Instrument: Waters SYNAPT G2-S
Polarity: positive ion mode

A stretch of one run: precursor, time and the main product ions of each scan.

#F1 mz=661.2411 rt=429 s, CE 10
strong (>30%): 661.2400
medium (5-30%): 124.1087 215.9921 237.9739 248.0257 248.8092 457.6538 524.2474 596.2498 610.4359
weak (<5%): 57.0700 76.1058 196.0814 371.7749 416.1149 536.7316 591.8373 642.1579

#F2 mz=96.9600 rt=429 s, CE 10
strong (>30%): 51.5570 55.3279 57.3542 61.7056 70.1223 87.9559

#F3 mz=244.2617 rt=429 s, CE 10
strong (>30%): 88.9970 100.0608 176.2183 185.8951 197.8420 244.2587 244.2644

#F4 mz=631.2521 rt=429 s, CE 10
strong (>30%): 631.2554
medium (5-30%): 74.0414 74.0686 151.8257 239.9096 263.0019 363.6513 387.1488 410.1749 410.4406 489.0820 511.7495 557.2320

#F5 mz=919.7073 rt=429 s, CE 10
strong (>30%): 499.2391 919.7075
medium (5-30%): 72.9145 97.9815 135.0491 178.0798 227.1295 255.9232 313.7578 342.6746 448.0646 685.9884 711.5045 720.9360 781.1517 865.3204 873.8381 878.7366

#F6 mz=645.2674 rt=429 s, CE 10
strong (>30%): 645.2641
medium (5-30%): 400.1587 588.7233
weak (<5%): 66.0542 75.0139 86.8882 121.9337 169.0197 273.0359 340.1374 357.4082 399.1620 401.7078 418.7393 444.8301 544.9578 564.1617 599.4062

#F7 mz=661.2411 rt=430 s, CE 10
strong (>30%): 661.2443
medium (5-30%): 110.0585 113.0276 113.0683 345.2062 355.0079 411.2437 444.9736 502.4140 514.0855 563.3773 570.1325 614.9253

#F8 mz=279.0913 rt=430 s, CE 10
strong (>30%): 201.0446 201.0601 271.0533 279.0948
medium (5-30%): 149.0235 168.8995 171.0364 182.9879 203.8659 205.1786 232.2800 244.7398 253.0870 274.7343

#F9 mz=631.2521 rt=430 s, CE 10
strong (>30%): 631.2520
medium (5-30%): 271.0748 453.1693 456.2365 579.3166
weak (<5%): 215.7466 219.8489 383.9926 387.2799 420.9313 488.6547 488.7191 500.5739 524.7073

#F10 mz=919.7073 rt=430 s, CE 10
strong (>30%): 919.7006 919.7204
medium (5-30%): 68.9175 128.9705 137.9744 177.8272 192.2349 327.8827 522.9573 596.0397 611.3781 699.5436 749.3139 771.4500 778.1452 868.0948 893.4623

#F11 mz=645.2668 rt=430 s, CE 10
strong (>30%): 399.1581 542.4935 645.2703
medium (5-30%): 95.9136 117.8639 160.0279 285.1416 311.2725 357.1430 397.7227 423.5146 457.8101 464.3871 465.9315 571.9217 585.2579 598.4913 632.8728

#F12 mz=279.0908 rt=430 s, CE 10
strong (>30%): 201.0443 253.2660 279.0900
medium (5-30%): 53.9999 83.0178 108.1332 111.0792 132.9015 137.9766 171.8662 174.0520 201.8184 202.0446 202.0529 232.9957 238.8913 242.2532 243.1581

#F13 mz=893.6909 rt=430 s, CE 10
strong (>30%): 405.3076 893.6880
medium (5-30%): 93.8699 142.8213 186.8607 217.0437 271.1837 325.3958 337.9121 405.3525 406.6771 439.1221 473.9426 484.4962 493.9605 544.7244 601.8472 634.7317

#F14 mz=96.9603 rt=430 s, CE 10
strong (>30%): 70.6520
medium (5-30%): 55.0622 58.8828 60.9329 61.0325 63.1488 67.4370 67.4631 69.5987 81.1243 93.5478

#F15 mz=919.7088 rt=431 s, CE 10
strong (>30%): 462.5366 919.7083
medium (5-30%): 69.0716 97.9706 150.9878 199.8289 247.1750 247.3073 425.4255 529.2543 558.3879 579.4146 631.4026 764.1968 786.3177 813.7220 877.3830

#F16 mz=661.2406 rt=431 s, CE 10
strong (>30%): 298.1571 462.2545 485.7237 522.5888
medium (5-30%): 85.0765 192.0900 238.8101 268.0752 392.8219 521.5963 611.0133 661.2480

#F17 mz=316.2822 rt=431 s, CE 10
strong (>30%): 112.0729 280.2643 281.2605 316.2868
medium (5-30%): 66.9846 69.0284 120.0076 128.9456 137.1511 166.0446 171.0732 189.8882 247.1560

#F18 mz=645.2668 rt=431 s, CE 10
strong (>30%): 645.2695
medium (5-30%): 65.8998 68.0071 84.0760 159.0471 160.0119 262.0656 334.1609 339.1356 361.0118 526.2321 620.2054 637.8290

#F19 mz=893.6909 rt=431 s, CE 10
strong (>30%): 776.1959 846.2201 893.6815
medium (5-30%): 95.0079 111.0890 167.0768 242.8392 272.3320 336.8542 336.9387 361.8572 413.7990 429.9098 430.4519 435.9413 440.8037 677.2961 693.1772

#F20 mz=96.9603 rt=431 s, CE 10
strong (>30%): 54.2350 68.7533 73.3575 73.4913 77.9378 82.7249 87.4092

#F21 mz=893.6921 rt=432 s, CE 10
strong (>30%): 207.8953 388.1767 572.3763 634.2515 699.0108 893.6916
medium (5-30%): 269.1675 296.0343 443.1815 467.1996 627.9897 640.7301 645.9454 663.9993 708.4639 725.2960 854.1096 868.3120

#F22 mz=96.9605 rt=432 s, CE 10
strong (>30%): 56.4484 64.9294

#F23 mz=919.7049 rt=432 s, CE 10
strong (>30%): 119.9159 203.1738
medium (5-30%): 205.1554 578.3144 793.1318 919.6951 919.7177
weak (<5%): 158.9273 203.1943 203.2329 414.1947 424.4381 467.9382 528.3078 624.2981 774.8843 888.5393 916.8694

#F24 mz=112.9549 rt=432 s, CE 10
strong (>30%): 63.8247 66.1854 72.3958 109.8348

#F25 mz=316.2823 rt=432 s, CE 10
strong (>30%): 177.0869 179.8662 244.7806 255.0918 316.2803

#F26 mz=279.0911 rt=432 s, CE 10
strong (>30%): 201.0438 279.0898
medium (5-30%): 89.1105 89.1250 111.9096 115.8670 120.9530 142.9141 171.8720 173.0487 197.0249 197.7981 218.9273 224.1470 233.2971 238.8895

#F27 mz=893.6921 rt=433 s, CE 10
strong (>30%): 547.4205 893.6910
medium (5-30%): 76.9801 454.7043 484.0247 502.2815 568.6548 571.0233 741.5303
weak (<5%): 159.0055 349.7322 450.2994 454.2780 490.4704 695.5667 848.5494 857.5750 887.4296

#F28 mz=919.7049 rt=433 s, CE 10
strong (>30%): 919.7104
medium (5-30%): 92.8984 144.0233 196.9883 198.9747 216.0001 268.7949 287.9162 324.8203 437.8057 569.2430 582.6175 599.7748 602.3265 610.6927 671.2185 869.4880 910.2595

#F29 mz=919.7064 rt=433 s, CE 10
strong (>30%): 400.3862 919.6982 919.7111
medium (5-30%): 106.1133 118.9318 123.1066 134.9843 235.9042 330.8518 439.8897 467.1675 543.7694 553.1779 565.5425 584.2919 732.9318 803.8213 874.6013

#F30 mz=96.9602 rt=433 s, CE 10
strong (>30%): 59.2455
medium (5-30%): 50.8455 53.0601 66.7059 85.2033

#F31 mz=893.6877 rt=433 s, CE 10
strong (>30%): 893.6929
medium (5-30%): 55.9054 97.9079 122.9235 440.3627 441.4019 463.4581 476.4294 504.2721 552.7371 571.0535 615.3047 623.7964 652.1236 713.0651 721.0928 810.1548 826.3671

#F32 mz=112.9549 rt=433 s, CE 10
strong (>30%): 51.6261 62.1131 63.5718 65.7987 70.6970

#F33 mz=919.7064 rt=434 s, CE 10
strong (>30%): 919.6949 919.7195
medium (5-30%): 83.0459 106.9950 471.7210 484.7753 489.1011 542.3689 550.9918 579.7409 586.7128 665.2415 680.8869 766.7115 880.0949

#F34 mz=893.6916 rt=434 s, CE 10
strong (>30%): 893.6927
medium (5-30%): 117.0792 279.9182 308.9723 319.8452 351.4092 380.0757 558.6251 579.7938 589.2538 593.3562 620.9096 646.1339 693.3431 855.7599 856.7469 873.7712 880.7321

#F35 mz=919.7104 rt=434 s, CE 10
strong (>30%): 210.8490 602.3877 752.7096 919.6969
medium (5-30%): 103.9762 126.8432 210.1374 211.7549 256.7787 353.1203 535.1751 535.1859 536.5437 658.4843 682.5275 689.8207 731.1123 896.2015

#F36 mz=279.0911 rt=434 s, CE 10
strong (>30%): 131.0012 201.0430 279.0900
medium (5-30%): 51.9516 61.9172 81.8956 122.0383 143.0774 171.0307 174.0551 191.1673 203.1634

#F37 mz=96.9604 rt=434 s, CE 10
strong (>30%): 51.1529 51.1717 61.0668 79.1474

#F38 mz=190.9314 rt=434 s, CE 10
strong (>30%): 71.9400 113.8528 119.9996 154.0082 167.0820 185.8925

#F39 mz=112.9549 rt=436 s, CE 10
strong (>30%): 75.7825

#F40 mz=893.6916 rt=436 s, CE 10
strong (>30%): 833.4172 893.6926
medium (5-30%): 67.0072 75.9099 75.9147 126.0131 126.1619 131.8591 189.0159 300.0826 388.2690 388.4146 529.8771 548.3016 631.6204 651.8694 721.7635 742.9235

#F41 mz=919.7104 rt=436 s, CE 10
strong (>30%): 919.7062
medium (5-30%): 61.9812 74.8997 75.0075 81.9294 133.8695 202.0694 213.9095 297.9550 331.0773 662.5114 683.6091 732.3466 844.2978 893.6779 893.6949 894.6791 906.0884

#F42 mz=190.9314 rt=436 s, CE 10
strong (>30%): 50.3756 52.3749 60.0990 66.5070 78.0092 82.7278 87.4677 93.0712 109.5166 113.2437 137.6212 140.7059 149.5800 157.2922 160.0843

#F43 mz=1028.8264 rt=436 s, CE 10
strong (>30%): 165.0982 167.0783 307.2458 515.2989 574.3258 761.3674 787.4355 874.4697 905.9835 936.0334 1021.6654
medium (5-30%): 310.3781 722.3618 763.3809 817.4173 838.4572 872.9777 992.5221

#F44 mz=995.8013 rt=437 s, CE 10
strong (>30%): 297.1567 331.1720 372.2216 391.1250 414.2605 417.2469 420.3500 478.8357 481.2823 485.3241 542.0985 544.3115 600.2419 602.1031 731.2955 773.2942 817.0167 926.9883

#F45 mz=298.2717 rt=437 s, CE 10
strong (>30%): 94.0640 144.9973 171.8636 179.1357 252.0942 298.2704

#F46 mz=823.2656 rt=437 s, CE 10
strong (>30%): 657.4351 735.2970 790.4122
medium (5-30%): 81.9812 137.0984 157.0977 186.8084 216.1122 249.0907 262.9615 279.9694 298.1313 375.9704 415.9943 539.2408 648.9787 707.4094 787.4229

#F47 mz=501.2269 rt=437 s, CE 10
strong (>30%): 344.2061 346.9598 420.9526
medium (5-30%): 84.9189 198.8576 281.6948 307.8978 345.7271 357.3463 397.1253 413.7508 501.2343

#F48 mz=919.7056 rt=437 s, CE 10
strong (>30%): 539.7613 919.6987
medium (5-30%): 80.9687 161.9570 287.1119 296.7961 411.0377 416.1132 577.1135 659.5662 714.4777 750.4232 771.9944 781.1693

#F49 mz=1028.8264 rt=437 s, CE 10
strong (>30%): 201.0905 203.7749 363.2054 395.2077 413.4699 416.2612 475.2177 600.1622 601.4352 616.3766 683.3284 728.4011 732.8421 746.7288 864.9763 910.3360 1020.1923 1023.7275

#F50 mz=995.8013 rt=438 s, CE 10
strong (>30%): 259.0821 270.1798 353.1891 373.1205 389.2180 440.2068 473.8530 500.9283 526.3130 552.1997
medium (5-30%): 122.0089 222.0042 224.1214 395.2645 504.2027 564.8347 731.3221 906.7197

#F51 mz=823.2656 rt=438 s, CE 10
strong (>30%): 235.1414 252.7463 368.8018 386.2098 424.2970 436.8553 449.2027 507.0716 566.9127 579.9934 601.5775 618.3334 632.4664 685.4548 787.1677 788.4317

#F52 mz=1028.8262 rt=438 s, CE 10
strong (>30%): 139.1326 696.2701
medium (5-30%): 539.3083 542.8403 672.3516 695.9943 836.9203 921.5080 937.0696 981.0248 1020.5428
weak (<5%): 101.9283 139.1805 183.0748 681.8138 725.3196 860.9629 878.6819

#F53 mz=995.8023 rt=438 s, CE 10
strong (>30%): 72.1013 115.0838 169.0965 212.1456 240.1291 249.2462 356.2317 406.2738 481.3234 517.4565 522.8611 531.4722 561.9931 618.2545 638.3188 757.6675 953.7764 977.4155

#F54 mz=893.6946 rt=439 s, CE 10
strong (>30%): 598.2829 893.6893
medium (5-30%): 52.9469 69.9245 306.7331 348.8089 355.8134 378.0453 645.2392 653.1237 658.2202 718.3442 805.3526 841.7197 880.2115 889.2276

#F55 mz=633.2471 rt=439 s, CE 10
strong (>30%): 633.2397 633.2499
medium (5-30%): 403.4089 414.7018 430.7765 502.2388 514.1051 525.1019
weak (<5%): 208.1022 257.0765 378.6726 414.8445 573.3606

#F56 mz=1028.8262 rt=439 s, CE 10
strong (>30%): 837.2110
medium (5-30%): 82.0808 104.9142 284.9572 326.2938 350.2419 413.3101 429.1373 540.0049 558.7641 565.3618 588.9116 625.6154 696.9161 761.7900 799.5395 970.4945 979.6654

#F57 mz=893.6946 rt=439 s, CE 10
strong (>30%): 893.6941
medium (5-30%): 98.9197 117.0762 160.8686 160.8922 199.8064 226.8537 342.2282 387.7704 637.7360 643.3956 653.5576 765.6309 778.5560 792.9041 823.0689 846.2312 865.6772

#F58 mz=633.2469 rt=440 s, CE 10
strong (>30%): 633.2474
weak (<5%): 81.0702 184.1502 186.9216 277.2299 345.4216 376.9315 412.0225 424.8841 430.0486 453.1005 459.0923 502.9969 507.6878 566.7923 578.9833 597.4708 599.0583

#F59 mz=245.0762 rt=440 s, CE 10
strong (>30%): 64.9875 101.0210 117.1132 145.9091 171.9453 176.8832 227.1888 228.0724 229.1092

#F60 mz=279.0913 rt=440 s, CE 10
strong (>30%): 201.0468 279.0879
medium (5-30%): 61.9581 126.0376 131.8768 139.9675 151.0702 154.9504 169.9485 171.8648 189.8777 199.8574 202.0863 212.8940 218.9830 243.2906
